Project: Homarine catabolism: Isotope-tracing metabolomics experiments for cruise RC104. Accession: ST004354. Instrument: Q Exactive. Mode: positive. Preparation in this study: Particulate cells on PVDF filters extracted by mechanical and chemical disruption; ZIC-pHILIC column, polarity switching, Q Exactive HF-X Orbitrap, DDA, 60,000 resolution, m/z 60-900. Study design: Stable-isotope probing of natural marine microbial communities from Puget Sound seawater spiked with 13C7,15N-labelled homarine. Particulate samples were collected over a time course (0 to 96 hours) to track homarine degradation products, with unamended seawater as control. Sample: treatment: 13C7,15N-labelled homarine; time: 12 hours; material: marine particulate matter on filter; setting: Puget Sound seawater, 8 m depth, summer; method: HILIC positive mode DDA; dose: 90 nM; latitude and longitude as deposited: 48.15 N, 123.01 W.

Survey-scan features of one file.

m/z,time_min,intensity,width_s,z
314.2686,1.48,1.0e4,16,-
348.1683,1.48,9.5e3,8,-
275.2003,1.48,9.3e3,18,-
317.1744,1.48,7.7e3,24,-
308.2217,1.48,6.8e3,12,-
352.2479,1.50,3.3e4,22,1
354.2635,1.50,2.6e4,20,-
296.2428,1.50,1.9e4,10,-
247.1690,1.50,1.3e4,18,-
158.1539,1.50,1.3e4,43,-
398.1814,1.50,1.2e4,13,-
352.2114,1.50,1.1e4,34,-
380.2427,1.50,9.5e3,28,-
209.1536,1.50,8.1e3,15,-
360.2164,1.50,7.4e3,15,-
310.2372,1.50,6.8e3,10,-
326.2533,1.53,3.6e4,27,-
356.2428,1.53,1.6e4,25,-
394.2584,1.53,1.6e4,28,-
273.1846,1.53,1.6e4,22,-
330.2635,1.53,1.5e4,34,-
119.0857,1.53,1.4e4,50,-
289.1795,1.53,1.3e4,28,-
299.2002,1.53,1.3e4,24,-
382.2220,1.53,1.3e4,37,-
267.1952,1.53,1.2e4,21,-
364.1961,1.53,1.2e4,67,-
315.1951,1.53,1.1e4,27,-
263.1639,1.53,1.1e4,21,-
378.2634,1.53,1.0e4,31,-
291.1952,1.53,1.0e4,20,-
268.2115,1.53,9.9e3,19,-
305.1744,1.53,8.4e3,22,-
566.2803,1.53,7.9e3,21,-
350.2321,1.53,7.9e3,15,-
336.1801,1.53,7.8e3,25,-
390.2270,1.53,7.8e3,18,-
219.1741,1.53,7.3e3,10,-
362.1958,1.53,7.3e3,14,-
271.1690,1.53,7.0e3,10,-
265.1796,1.53,6.8e3,16,-
249.1846,1.53,6.8e3,18,-
452.2646,1.53,6.7e3,9,-
392.1910,1.56,3.0e4,34,-
84.0579,1.56,2.9e4,12,-
272.1853,1.56,1.6e4,40,-
392.2426,1.56,1.1e4,33,-
398.2168,1.56,9.0e3,17,-
300.2165,1.58,2.3e4,21,-
366.1755,1.58,2.1e4,21,-
473.1991,1.58,1.6e4,22,-
410.2533,1.58,1.4e4,34,-
255.1588,1.58,1.3e4,24,-
328.2478,1.58,1.2e4,22,-
249.1694,1.58,1.1e4,18,-
451.2169,1.58,1.0e4,12,-
266.1958,1.58,1.0e4,12,-
512.2371,1.58,8.8e3,8,-
327.1410,1.58,8.3e3,9,-
433.2061,1.58,7.1e3,9,-
608.2906,1.58,7.0e3,9,-
349.2005,1.58,6.8e3,10,-
654.3324,1.58,6.7e3,14,-
626.3010,1.58,6.7e3,9,-
368.2428,1.60,2.3e4,28,-
384.2376,1.60,2.0e4,34,-
223.0963,1.60,1.8e4,45,-
340.2114,1.60,1.3e4,28,-
302.2322,1.60,1.3e4,22,-
191.1640,1.60,1.2e4,28,-
298.2010,1.60,1.1e4,31,-
163.0752,1.60,1.1e4,43,-
115.0755,1.60,1.0e4,36,-
327.2567,1.60,7.9e3,18,-
396.2376,1.60,7.9e3,31,-
131.0855,1.60,6.7e3,10,-
334.2008,1.60,6.6e3,12,-
229.1069,1.63,2.9e4,25,-
326.2322,1.63,2.7e4,22,-
552.3011,1.63,1.7e4,25,-
396.2223,1.63,1.6e4,30,-
234.1334,1.63,1.6e4,28,-
366.2270,1.63,1.5e4,25,-
364.2114,1.63,1.3e4,30,-
468.2108,1.63,1.2e4,15,-
149.0596,1.63,1.1e4,25,-
406.2219,1.63,1.1e4,23,-
333.2056,1.63,9.8e3,31,-
354.2270,1.63,9.7e3,31,-
358.2219,1.63,9.2e3,40,-
506.2592,1.63,9.0e3,16,-
352.1597,1.63,8.8e3,16,-
378.2271,1.63,8.7e3,27,-
209.1171,1.63,8.2e3,21,-
243.1225,1.63,7.9e3,16,-
376.2479,1.63,7.7e3,18,-
429.2243,1.63,7.1e3,9,-
207.1590,1.63,6.5e3,13,-
323.1696,1.65,3.1e4,21,-
173.0807,1.65,1.9e4,22,-
290.1594,1.65,1.6e4,28,-
452.2486,1.65,1.5e4,18,-
113.0599,1.65,1.5e4,33,-
408.2224,1.65,1.5e4,46,-
436.2174,1.65,1.4e4,33,-
368.2276,1.65,1.3e4,25,-
478.2281,1.65,1.2e4,27,-
538.2857,1.65,9.5e3,34,-
358.2430,1.65,8.8e3,16,-
181.1626,1.65,8.4e3,8,-
308.2064,1.65,7.5e3,21,-
155.0701,1.65,7.4e3,11,-
406.2430,1.65,7.3e3,15,-
310.2302,1.65,7.1e3,21,-
376.2114,1.65,6.7e3,22,-
340.1961,1.68,2.7e4,28,-
324.2013,1.68,2.0e4,21,-
416.2486,1.68,1.8e4,19,-
298.1857,1.68,1.6e4,18,-
311.2213,1.68,1.6e4,22,-
508.2749,1.68,1.1e4,14,-
331.1901,1.68,1.0e4,28,-
237.1330,1.68,1.0e4,9,-
191.1276,1.68,1.0e4,15,-
386.2531,1.68,9.6e3,46,-
338.2166,1.68,9.2e3,11,-
408.2382,1.68,8.8e3,27,-
420.2223,1.68,8.1e3,27,-
370.2219,1.68,8.1e3,33,-
362.2321,1.68,8.1e3,31,-
239.1276,1.68,7.9e3,28,-
293.2108,1.68,7.9e3,13,-
510.2543,1.68,7.8e3,19,-
208.1906,1.68,7.6e3,18,-
307.1901,1.68,7.4e3,27,-
438.2330,1.68,7.0e3,9,-
524.2700,1.71,1.6e4,24,-
303.1435,1.71,1.4e4,21,-
149.1171,1.71,1.4e4,25,-
253.1643,1.71,1.3e4,25,-
344.2427,1.71,1.3e4,39,-
261.1330,1.71,1.1e4,18,-
330.2270,1.71,1.1e4,19,-
326.1958,1.71,1.1e4,30,-
237.1848,1.71,1.0e4,21,-
494.2592,1.71,1.0e4,27,-
209.1535,1.71,9.9e3,28,-
101.0600,1.71,9.3e3,34,-
318.1908,1.71,9.3e3,35,-
436.2538,1.71,7.9e3,22,-
305.1590,1.71,6.7e3,10,-
196.1695,1.73,3.8e4,30,-
422.2380,1.73,2.5e4,22,-
342.2271,1.73,1.9e4,30,-
412.2689,1.73,1.8e4,30,-
183.1015,1.73,1.7e4,50,-
254.1595,1.73,1.7e4,18,-
310.1857,1.73,1.5e4,25,-
143.1542,1.73,1.4e4,125,-
354.2118,1.73,1.4e4,28,-
424.1841,1.73,1.3e4,13,-
73.0654,1.73,1.2e4,32,-
336.2013,1.73,1.2e4,24,-
432.2802,1.73,1.1e4,30,-
480.2436,1.73,1.1e4,25,-
356.1909,1.73,1.0e4,19,-
350.1959,1.73,1.0e4,40,-
292.1751,1.73,9.3e3,24,-
274.2010,1.73,9.0e3,30,-
133.1012,1.73,8.9e3,45,-
512.2696,1.73,7.8e3,18,-
227.1275,1.73,7.8e3,18,-
312.2165,1.73,7.5e3,13,-
398.2742,1.73,6.9e3,13,-
552.2646,1.73,6.8e3,15,-
225.1483,1.73,6.7e3,12,-
372.2224,1.75,3.1e4,18,-
394.2068,1.75,2.8e4,24,-
270.1908,1.75,2.5e4,22,-
370.2584,1.75,2.0e4,31,-
199.1885,1.75,1.9e4,35,-
371.1825,1.75,1.5e4,22,-
482.2592,1.75,1.4e4,28,-
291.1434,1.75,1.4e4,22,-
343.1359,1.75,1.3e4,18,-
524.2336,1.75,1.3e4,16,-
226.1646,1.75,1.3e4,28,-
262.1646,1.75,1.2e4,35,-
169.1222,1.75,1.2e4,36,-
304.1751,1.75,1.1e4,59,-
216.1956,1.75,9.5e3,21,-
288.2165,1.75,8.6e3,25,-
284.2063,1.75,8.0e3,12,-
139.0753,1.75,7.9e3,13,-
315.1585,1.75,7.9e3,27,-
210.1698,1.78,3.5e4,21,-
314.2168,1.78,1.7e4,22,-
450.2331,1.78,1.2e4,39,-
496.2387,1.78,1.1e4,19,-
290.1958,1.78,1.1e4,46,-
177.1272,1.78,1.1e4,34,-
400.2326,1.78,1.0e4,31,-
424.2172,1.78,1.0e4,31,-
418.2067,1.78,9.3e3,19,-
426.2480,1.78,8.2e3,22,-
346.2220,1.78,8.1e3,24,-
203.1065,1.78,7.2e3,15,-
213.1120,1.78,7.1e3,9,-
179.0636,1.78,7.1e3,10,-
238.2010,1.80,9.2e3,21,-
390.1754,1.80,8.8e3,15,-
221.1696,1.80,7.8e3,28,-
236.0730,1.80,7.0e3,6,-
388.2536,1.82,2.5e4,28,-
532.2961,1.82,2.1e4,21,-
454.2279,1.82,1.3e4,18,-
211.1327,1.82,1.1e4,27,-
311.1695,1.82,1.1e4,12,-
200.1644,1.82,9.6e3,37,-
223.1538,1.82,8.9e3,15,-
438.2483,1.82,8.7e3,25,-
312.2013,1.85,2.1e4,24,-
123.0805,1.85,1.6e4,34,-
327.2009,1.85,1.2e4,19,-
276.1805,1.85,1.0e4,25,-
229.1432,1.85,1.0e4,28,-
314.1958,1.85,9.9e3,33,-
194.1539,1.85,9.8e3,34,-
117.0912,1.85,8.3e3,38,-
135.0804,1.85,7.4e3,43,-
215.1752,1.88,2.6e4,19,-
171.1378,1.88,1.8e4,28,-
246.2425,1.88,1.5e4,37,-
398.2896,1.88,1.3e4,24,-
125.0598,1.88,7.8e3,18,-
126.0775,1.88,6.9e3,35,-
316.2115,1.90,1.5e4,37,-
440.2124,1.90,1.4e4,21,-
280.1751,1.90,1.4e4,25,-
378.2118,1.90,1.3e4,37,-
296.1700,1.90,1.2e4,34,-
197.1171,1.90,1.2e4,30,-
252.9903,1.90,1.2e4,26,-
280.1387,1.90,9.8e3,22,-
329.2430,1.90,7.9e3,12,-
87.0445,1.90,7.8e3,22,-
279.1701,1.90,7.6e3,12,-
179.1065,1.90,7.3e3,15,-
466.2797,1.90,7.0e3,15,-
208.1542,1.90,6.9e3,8,-
283.1748,1.93,3.7e4,19,-
109.1014,1.93,3.4e4,43,-
187.1440,1.93,3.3e4,24,-
376.1961,1.93,2.0e4,18,-
348.1648,1.93,1.8e4,21,-
245.1858,1.93,1.6e4,21,-
348.2013,1.93,1.2e4,47,-
124.1122,1.93,1.1e4,24,-
173.1365,1.93,8.7e3,22,-
268.1752,1.93,8.5e3,17,-
154.1225,1.93,8.4e3,22,-
342.2119,1.93,7.9e3,9,-
180.1745,1.93,7.6e3,9,-
147.0803,1.93,6.5e3,13,-
95.0859,1.95,2.9e4,55,-
240.1442,1.95,1.5e4,13,-
152.1069,1.95,1.5e4,39,-
107.0858,1.95,1.5e4,59,-
125.0961,1.95,1.3e4,53,-
217.1908,1.95,1.3e4,34,-
121.1013,1.95,1.2e4,41,-
149.0960,1.95,1.1e4,56,-
205.1070,1.95,9.8e3,7,-
169.1334,1.95,8.8e3,19,-
151.1116,1.95,7.8e3,27,-
284.1851,1.95,7.2e3,10,-
84.0579,1.98,2.9e4,27,-
209.1382,1.98,2.1e4,29,-
143.1066,1.98,2.0e4,26,-
123.1169,1.98,1.1e4,53,-
181.1221,1.98,9.6e3,49,-
143.0702,1.98,8.3e3,15,-
160.0967,1.98,7.0e3,12,-
259.1689,1.98,6.9e3,10,-
223.1175,2.00,1.6e4,19,-
251.1308,2.00,9.8e3,7,-
404.1910,2.00,7.6e3,6,-
372.2741,2.00,7.3e3,18,-
185.1171,2.02,3.1e4,23,-
248.1854,2.02,2.6e4,20,-
184.1695,2.02,2.6e4,34,-
334.1856,2.02,2.4e4,21,-
442.2280,2.02,2.2e4,18,-
284.2062,2.02,1.6e4,22,-
220.1541,2.02,1.6e4,16,-
174.1488,2.02,1.5e4,25,-
85.0653,2.02,9.5e3,25,-
566.4269,2.02,7.4e3,8,-
109.0650,2.05,1.2e4,53,-
382.2066,2.07,1.3e4,51,-
428.2750,2.07,1.0e4,29,-
346.1855,2.07,7.6e3,23,-
152.1280,2.10,3.8e4,34,-
275.2326,2.10,1.5e4,16,-
191.0913,2.10,1.1e4,15,-
214.1799,2.10,8.7e3,39,-
330.1907,2.10,8.0e3,15,-
190.0498,2.10,7.7e3,12,-
173.1284,2.12,3.1e4,22,-
219.0568,2.12,2.3e4,15,-
158.1175,2.12,2.1e4,41,-
246.2061,2.12,2.0e4,26,-
145.1334,2.12,1.8e4,17,-
142.1226,2.12,1.6e4,81,-
111.0807,2.12,1.3e4,44,-
153.0909,2.12,1.2e4,61,-
140.1069,2.12,1.2e4,40,-
201.1596,2.12,1.1e4,19,-
165.1120,2.12,1.0e4,31,-
302.1594,2.12,9.7e3,13,-
120.9723,2.12,9.0e3,20,-
235.9127,2.12,7.9e3,9,-
168.9459,2.12,7.6e3,12,-
219.2147,2.12,7.5e3,19,-
227.1275,2.12,7.0e3,9,-
230.1749,2.15,3.0e4,15,-
107.0705,2.15,2.8e4,25,-
394.1703,2.15,2.5e4,16,-
422.2017,2.15,2.0e4,20,-
93.0703,2.15,1.6e4,23,-
191.1390,2.15,1.4e4,13,-
213.1463,2.15,1.4e4,22,-
157.1335,2.15,1.3e4,19,-
243.1225,2.15,1.2e4,25,-
344.2064,2.15,1.1e4,19,-
493.3264,2.15,1.1e4,12,-
182.1386,2.15,9.8e3,25,-
158.0963,2.15,9.6e3,32,-
708.5106,2.15,9.1e3,34,-
265.1644,2.15,8.9e3,7,-
430.2277,2.15,8.8e3,12,-
151.0115,2.15,7.5e3,14,-
187.1262,2.15,7.4e3,32,-
84.0579,2.17,3.5e4,25,-
453.3431,2.17,2.3e4,23,1
306.1907,2.17,1.7e4,23,-
95.0495,2.17,1.5e4,78,-
186.1487,2.17,1.0e4,41,-
275.1750,2.17,8.1e3,35,-
65.0267,2.17,7.7e3,20,-
367.3314,2.17,7.1e3,12,-
282.1544,2.19,3.3e4,20,-
126.0914,2.19,1.1e4,53,-
93.0218,2.19,7.9e3,26,-
386.2016,2.22,2.1e4,14,-
110.0967,2.22,1.0e4,16,-
368.1910,2.22,9.9e3,17,-
259.1690,2.22,7.0e3,9,-
216.0958,2.22,6.8e3,9,-
101.0794,2.24,2.7e4,30,-
283.1385,2.24,2.2e4,14,-
329.1202,2.24,1.6e4,11,-
116.1265,2.24,9.4e3,17,-
136.0757,2.24,8.2e3,14,-
88.1126,2.24,7.9e3,10,-
355.3678,2.24,7.4e3,19,-
186.1852,2.24,6.7e3,20,-
288.1438,2.27,1.7e4,21,-
160.1331,2.27,1.6e4,19,-
339.1645,2.27,9.0e3,7,-
258.2788,2.27,7.7e3,9,-
167.1542,2.27,7.2e3,7,-
212.0326,2.27,6.5e3,31,-
260.1127,2.29,1.0e4,9,-
215.0888,2.29,1.0e4,44,-
265.1279,2.29,9.3e3,10,-
446.2589,2.29,8.1e3,7,-
198.1487,2.34,3.9e4,7,-
216.1593,2.34,2.9e4,7,-
201.1121,2.34,2.6e4,9,-
199.0399,2.34,2.6e4,8,-
125.0598,2.34,1.4e4,9,-
155.1178,2.34,1.1e4,34,-
275.1122,2.36,3.0e4,8,-
310.1492,2.36,2.8e4,8,-
264.1803,2.36,2.4e4,7,-
269.0991,2.36,2.4e4,6,-
294.1543,2.36,2.3e4,9,-
97.0652,2.36,2.3e4,27,-
402.2329,2.36,2.3e4,5,-
155.1065,2.36,2.1e4,14,-
217.1545,2.36,1.5e4,15,-
247.1174,2.36,1.5e4,16,-
478.3161,2.36,1.4e4,6,-
153.0545,2.36,1.2e4,7,-
236.1490,2.36,1.1e4,12,-
231.0860,2.36,1.1e4,13,-
316.1751,2.36,1.0e4,37,-
139.0946,2.36,1.0e4,22,-
272.2329,2.36,9.8e3,9,-
